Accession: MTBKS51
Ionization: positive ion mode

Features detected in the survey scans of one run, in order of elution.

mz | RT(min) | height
922.706 | 17.06 | 3.9e1
647.558 | 17.06 | 1.5e2
555.448 | 17.06 | 1.5e2
546.468 | 17.06 | 1.4e2
492.422 | 17.06 | 1.3e2
684.581 | 17.06 | 1.3e2
490.407 | 17.06 | 1.1e2
699.584 | 17.06 | 1.0e2
407.322 | 17.06 | 9.7e1
497.462 | 17.06 | 9.4e1
551.435 | 17.06 | 9.3e1
652.657 | 17.06 | 7.2e1
497.370 | 17.06 | 6.8e1
446.337 | 17.06 | 6.6e1
389.279 | 17.06 | 5.5e1
597.501 | 17.07 | 1.5e2
670.562 | 17.07 | 1.5e2
702.531 | 17.07 | 1.5e2
379.297 | 17.07 | 1.4e2
616.464 | 17.07 | 1.4e2
453.400 | 17.07 | 1.4e2
492.418 | 17.07 | 1.4e2
698.590 | 17.07 | 1.3e2
403.295 | 17.07 | 1.0e2
312.322 | 17.07 | 9.9e1
462.380 | 17.07 | 9.3e1
421.338 | 17.07 | 9.2e1
715.577 | 17.07 | 8.2e1
790.590 | 17.07 | 8.1e1
740.613 | 17.07 | 7.3e1
788.588 | 17.07 | 6.3e1
426.380 | 17.07 | 5.8e1
645.528 | 17.08 | 1.5e2
588.520 | 17.08 | 1.4e2
480.414 | 17.08 | 1.4e2
629.511 | 17.08 | 1.4e2
452.390 | 17.08 | 1.3e2
650.628 | 17.08 | 1.3e2
450.387 | 17.08 | 1.2e2
669.549 | 17.08 | 1.1e2
687.566 | 17.08 | 1.1e2
745.578 | 17.08 | 8.1e1
747.565 | 17.08 | 7.6e1
704.693 | 17.08 | 5.5e1
352.304 | 17.08 | 5.2e1
413.375 | 17.08 | 4.3e1
639.524 | 17.09 | 1.3e2
695.565 | 17.09 | 1.1e2
711.607 | 17.09 | 8.8e1
408.343 | 17.09 | 7.8e1
749.565 | 17.09 | 7.7e1
739.610 | 17.09 | 6.2e1
532.452 | 17.10 | 1.4e2
673.554 | 17.10 | 1.3e2
616.561 | 17.10 | 1.3e2
696.589 | 17.10 | 9.6e1
436.363 | 17.10 | 9.1e1
834.641 | 17.10 | 5.7e1
733.576 | 17.10 | 5.5e1
935.728 | 17.10 | 4.7e1
631.522 | 17.11 | 1.5e2
415.292 | 17.11 | 1.3e2
626.533 | 17.11 | 1.2e2
610.176 | 17.11 | 1.2e2
443.325 | 17.11 | 1.2e2
671.552 | 17.11 | 1.2e2
478.409 | 17.11 | 1.1e2
476.395 | 17.11 | 1.1e2
688.532 | 17.11 | 8.1e1
921.725 | 17.11 | 6.6e1
666.661 | 17.11 | 6.5e1
834.228 | 17.11 | 5.3e1
494.434 | 17.11 | 1.5e2
518.436 | 17.11 | 1.4e2
514.418 | 17.11 | 7.8e1
448.359 | 17.11 | 7.6e1
740.623 | 17.11 | 7.2e1
597.598 | 17.11 | 4.9e1
291.242 | 17.11 | 4.5e1
655.540 | 17.12 | 1.4e2
554.531 | 17.12 | 1.3e2
502.405 | 17.12 | 1.0e2
832.241 | 17.12 | 5.8e1
833.239 | 17.12 | 5.5e1
498.495 | 17.12 | 4.7e1
504.418 | 17.13 | 1.4e2
667.545 | 17.13 | 1.1e2
397.334 | 17.13 | 8.3e1
745.569 | 17.13 | 7.4e1
705.527 | 17.13 | 7.1e1
458.350 | 17.13 | 6.1e1
627.517 | 17.14 | 1.5e2
532.445 | 17.14 | 1.5e2
558.468 | 17.14 | 1.4e2
686.584 | 17.14 | 1.4e2
539.433 | 17.14 | 1.3e2
466.406 | 17.14 | 1.2e2
411.348 | 17.14 | 1.1e2
471.359 | 17.14 | 1.0e2
712.606 | 17.14 | 1.0e2
744.569 | 17.14 | 9.0e1
462.374 | 17.14 | 9.0e1
526.521 | 17.14 | 8.5e1
725.611 | 17.14 | 7.9e1
704.669 | 17.14 | 7.6e1
789.587 | 17.14 | 5.9e1
907.723 | 17.14 | 4.4e1
629.517 | 17.15 | 1.4e2
641.536 | 17.15 | 1.2e2
450.378 | 17.15 | 9.9e1
685.563 | 17.15 | 9.5e1
486.378 | 17.15 | 7.8e1
690.668 | 17.15 | 7.1e1
546.460 | 17.16 | 1.5e2
625.524 | 17.16 | 1.4e2
313.229 | 17.16 | 7.1e1
420.321 | 17.16 | 6.9e1
217.101 | 17.16 | 6.8e1
832.231 | 17.16 | 6.4e1
472.359 | 17.16 | 6.2e1
402.289 | 17.16 | 6.0e1
635.568 | 17.17 | 1.4e2
464.394 | 17.17 | 1.3e2
367.307 | 17.17 | 7.3e1
397.325 | 17.17 | 6.8e1
368.297 | 17.17 | 6.0e1
700.581 | 17.17 | 1.5e2
439.384 | 17.17 | 1.3e2
568.562 | 17.17 | 1.0e2
713.579 | 17.17 | 8.5e1
383.326 | 17.17 | 8.5e1
525.405 | 17.17 | 8.4e1
920.707 | 17.17 | 7.5e1
409.342 | 17.17 | 6.7e1
702.680 | 17.17 | 4.8e1
591.516 | 17.18 | 1.5e2
645.540 | 17.18 | 1.5e2
698.582 | 17.18 | 1.2e2
425.367 | 17.18 | 1.2e2
660.613 | 17.18 | 1.2e2
381.313 | 17.18 | 1.0e2
788.601 | 17.18 | 6.8e1
761.569 | 17.18 | 5.9e1
426.380 | 17.18 | 5.4e1
429.309 | 17.19 | 1.2e2
579.461 | 17.19 | 1.2e2
664.660 | 17.19 | 9.5e1
746.562 | 17.19 | 9.2e1
740.634 | 17.19 | 6.6e1
752.632 | 17.19 | 5.6e1
720.703 | 17.19 | 5.0e1
758.577 | 17.19 | 4.6e1
597.496 | 17.20 | 1.5e2
662.625 | 17.20 | 1.5e2
702.530 | 17.20 | 1.3e2
516.419 | 17.20 | 1.2e2
423.353 | 17.20 | 1.0e2
668.559 | 17.20 | 9.3e1
217.100 | 17.20 | 7.7e1
921.713 | 17.20 | 7.5e1
452.387 | 17.21 | 1.4e2
728.610 | 17.21 | 1.2e2
102.089 | 17.21 | 9.9e1
727.602 | 17.21 | 8.6e1
392.291 | 17.21 | 7.2e1
791.581 | 17.21 | 6.5e1
735.569 | 17.21 | 6.1e1
427.300 | 17.21 | 4.9e1
349.286 | 17.21 | 4.3e1
640.546 | 17.22 | 1.3e2
579.548 | 17.22 | 1.1e2
671.559 | 17.22 | 1.1e2
488.382 | 17.22 | 9.7e1
397.336 | 17.22 | 7.5e1
674.506 | 17.22 | 6.0e1
444.334 | 17.22 | 5.8e1
537.491 | 17.22 | 1.5e2
684.570 | 17.22 | 1.5e2
510.472 | 17.22 | 1.5e2
335.271 | 17.22 | 1.3e2
504.427 | 17.22 | 1.2e2
726.621 | 17.22 | 1.1e2
533.351 | 17.22 | 7.6e1
446.325 | 17.22 | 7.3e1
679.444 | 17.22 | 4.7e1
702.547 | 17.23 | 1.5e2
462.382 | 17.23 | 8.9e1
729.601 | 17.23 | 7.5e1
422.355 | 17.23 | 7.5e1
336.285 | 17.23 | 4.9e1
706.707 | 17.23 | 4.4e1
673.559 | 17.24 | 1.1e2
669.556 | 17.24 | 1.1e2
394.329 | 17.24 | 8.8e1
711.600 | 17.24 | 8.6e1
371.269 | 17.24 | 6.5e1
413.267 | 17.24 | 5.8e1
472.367 | 17.24 | 5.2e1
434.353 | 17.24 | 4.3e1
575.511 | 17.25 | 1.3e2
639.531 | 17.25 | 1.2e2
616.561 | 17.25 | 1.1e2
695.561 | 17.25 | 8.1e1
500.397 | 17.25 | 7.9e1
760.580 | 17.25 | 6.1e1
774.594 | 17.25 | 4.9e1
712.612 | 17.26 | 9.2e1
717.563 | 17.26 | 7.4e1
704.692 | 17.26 | 7.0e1
424.357 | 17.27 | 1.5e2
423.340 | 17.27 | 1.4e2
530.439 | 17.27 | 1.3e2
685.572 | 17.27 | 1.1e2
504.421 | 17.27 | 1.1e2
291.246 | 17.27 | 5.1e1
322.292 | 17.27 | 4.5e1
555.452 | 17.28 | 1.5e2
438.371 | 17.28 | 1.4e2
629.517 | 17.28 | 1.4e2
683.559 | 17.28 | 1.1e2
525.496 | 17.28 | 1.1e2
417.308 | 17.28 | 1.0e2
709.582 | 17.28 | 8.9e1
754.620 | 17.28 | 6.2e1
434.359 | 17.28 | 5.2e1
680.685 | 17.28 | 4.5e1
566.544 | 17.28 | 1.4e2
408.346 | 17.28 | 1.0e2
511.479 | 17.28 | 9.2e1
381.314 | 17.28 | 8.3e1
486.378 | 17.28 | 7.3e1
354.279 | 17.28 | 6.3e1
691.651 | 17.28 | 5.2e1
613.514 | 17.29 | 1.4e2
655.539 | 17.29 | 1.1e2
469.424 | 17.29 | 1.1e2
526.513 | 17.29 | 9.4e1
539.425 | 17.29 | 9.2e1
458.353 | 17.29 | 5.2e1
377.299 | 17.29 | 5.2e1
405.310 | 17.30 | 1.2e2
582.575 | 17.30 | 1.2e2
417.304 | 17.30 | 1.2e2
671.550 | 17.30 | 1.2e2
554.543 | 17.30 | 1.1e2
511.387 | 17.30 | 8.5e1
512.496 | 17.30 | 7.8e1
448.368 | 17.30 | 7.4e1
935.745 | 17.30 | 6.3e1
611.173 | 17.30 | 5.2e1
442.408 | 17.30 | 4.5e1
714.593 | 17.31 | 1.1e2
724.607 | 17.31 | 1.0e2
381.311 | 17.31 | 9.0e1
457.337 | 17.31 | 7.5e1
716.530 | 17.31 | 6.0e1
532.455 | 17.32 | 1.5e2
642.538 | 17.32 | 1.4e2
494.437 | 17.32 | 1.4e2
504.427 | 17.32 | 1.3e2
546.464 | 17.32 | 1.2e2
525.407 | 17.32 | 9.7e1
420.328 | 17.32 | 7.8e1
790.600 | 17.32 | 7.3e1
675.517 | 17.32 | 7.0e1
336.289 | 17.32 | 5.8e1
760.568 | 17.32 | 5.7e1
355.282 | 17.32 | 4.8e1
499.390 | 17.33 | 1.5e2
478.414 | 17.33 | 1.1e2
425.364 | 17.33 | 1.0e2
502.407 | 17.33 | 9.2e1
570.580 | 17.33 | 5.3e1
720.699 | 17.33 | 4.6e1
215.126 | 17.33 | 3.7e1
415.296 | 17.33 | 1.2e2
746.562 | 17.33 | 9.1e1
486.385 | 17.33 | 7.8e1
313.228 | 17.33 | 6.6e1
790.575 | 17.33 | 6.1e1
759.571 | 17.33 | 5.0e1
407.328 | 17.34 | 1.3e2
711.592 | 17.34 | 1.0e2
692.667 | 17.34 | 9.6e1
716.544 | 17.34 | 8.6e1
402.281 | 17.34 | 4.8e1
541.438 | 17.35 | 1.5e2
596.575 | 17.35 | 1.4e2
684.579 | 17.35 | 1.4e2
462.379 | 17.35 | 1.0e2
488.391 | 17.35 | 9.3e1
682.571 | 17.35 | 8.5e1
497.382 | 17.35 | 8.0e1
460.359 | 17.35 | 7.5e1
536.152 | 17.35 | 6.1e1
466.405 | 17.36 | 1.2e2
747.542 | 17.36 | 9.7e1
427.388 | 17.36 | 5.8e1
406.316 | 17.36 | 5.0e1
484.484 | 17.36 | 3.5e1
513.403 | 17.37 | 1.4e2
544.452 | 17.37 | 1.3e2
752.535 | 17.37 | 7.9e1
525.396 | 17.37 | 7.5e1
500.391 | 17.37 | 6.0e1
685.426 | 17.38 | 7.9e1
761.601 | 17.38 | 4.9e1
291.246 | 17.38 | 4.8e1
691.670 | 17.38 | 4.3e1
336.284 | 17.38 | 4.3e1
640.546 | 17.39 | 1.4e2
494.432 | 17.39 | 1.4e2
720.560 | 17.39 | 4.5e1
651.654 | 17.39 | 4.1e1
554.552 | 17.39 | 9.1e1
949.731 | 17.39 | 6.4e1
612.166 | 17.39 | 6.3e1
769.631 | 17.39 | 5.3e1
694.679 | 17.39 | 5.3e1
655.534 | 17.40 | 1.2e2
526.522 | 17.40 | 8.7e1
760.579 | 17.40 | 8.5e1
474.372 | 17.40 | 8.5e1
702.658 | 17.40 | 7.8e1
532.449 | 17.41 | 1.5e2
664.633 | 17.41 | 1.2e2
697.567 | 17.41 | 1.1e2
703.544 | 17.41 | 1.0e2
596.592 | 17.41 | 1.0e2
667.543 | 17.41 | 9.6e1
380.320 | 17.41 | 8.6e1
483.360 | 17.41 | 7.8e1
906.703 | 17.41 | 4.7e1
512.402 | 17.42 | 1.5e2
645.546 | 17.42 | 1.4e2
714.600 | 17.42 | 1.2e2
678.644 | 17.42 | 1.0e2
904.689 | 17.42 | 1.0e2
909.662 | 17.42 | 9.0e1
790.596 | 17.42 | 7.0e1
718.708 | 17.42 | 5.3e1
397.328 | 17.43 | 9.4e1
533.352 | 17.43 | 7.6e1
919.727 | 17.43 | 6.1e1
798.652 | 17.43 | 4.8e1
432.336 | 17.43 | 4.2e1
698.592 | 17.44 | 1.4e2
688.546 | 17.44 | 1.2e2
480.424 | 17.44 | 1.2e2
685.576 | 17.44 | 8.9e1
420.329 | 17.44 | 7.8e1
512.495 | 17.44 | 7.4e1
745.569 | 17.44 | 7.2e1
727.616 | 17.44 | 7.1e1
369.303 | 17.44 | 5.1e1
874.672 | 17.44 | 4.7e1
541.443 | 17.44 | 1.5e2
447.356 | 17.44 | 1.4e2
497.461 | 17.44 | 9.6e1
837.571 | 17.44 | 6.2e1
354.277 | 17.44 | 5.8e1
832.646 | 17.44 | 4.9e1
876.674 | 17.44 | 4.5e1
674.613 | 17.45 | 1.3e2
395.327 | 17.45 | 1.2e2
544.459 | 17.45 | 1.1e2
516.418 | 17.45 | 1.1e2
713.595 | 17.45 | 9.2e1
746.545 | 17.45 | 8.0e1
380.314 | 17.45 | 7.8e1
500.399 | 17.45 | 7.2e1
489.322 | 17.45 | 7.2e1
822.600 | 17.45 | 6.6e1
610.178 | 17.45 | 6.0e1
875.688 | 17.45 | 4.6e1
659.535 | 17.46 | 1.5e2
595.489 | 17.46 | 1.5e2
703.552 | 17.46 | 1.3e2
821.584 | 17.46 | 1.2e2
476.393 | 17.46 | 1.0e2
716.539 | 17.46 | 7.8e1
788.611 | 17.46 | 5.9e1
771.590 | 17.46 | 5.6e1
701.585 | 17.47 | 1.4e2
483.433 | 17.47 | 1.3e2
777.563 | 17.47 | 1.3e2
654.546 | 17.47 | 1.2e2
610.602 | 17.47 | 1.1e2
464.399 | 17.47 | 1.1e2
409.341 | 17.47 | 1.0e2
471.364 | 17.47 | 9.5e1
643.546 | 17.47 | 9.5e1
697.582 | 17.47 | 9.3e1
747.554 | 17.47 | 7.1e1
865.631 | 17.47 | 6.9e1
758.582 | 17.47 | 6.2e1
472.360 | 17.47 | 5.6e1
699.579 | 17.48 | 1.5e2
683.565 | 17.48 | 1.1e2
817.631 | 17.48 | 9.4e1
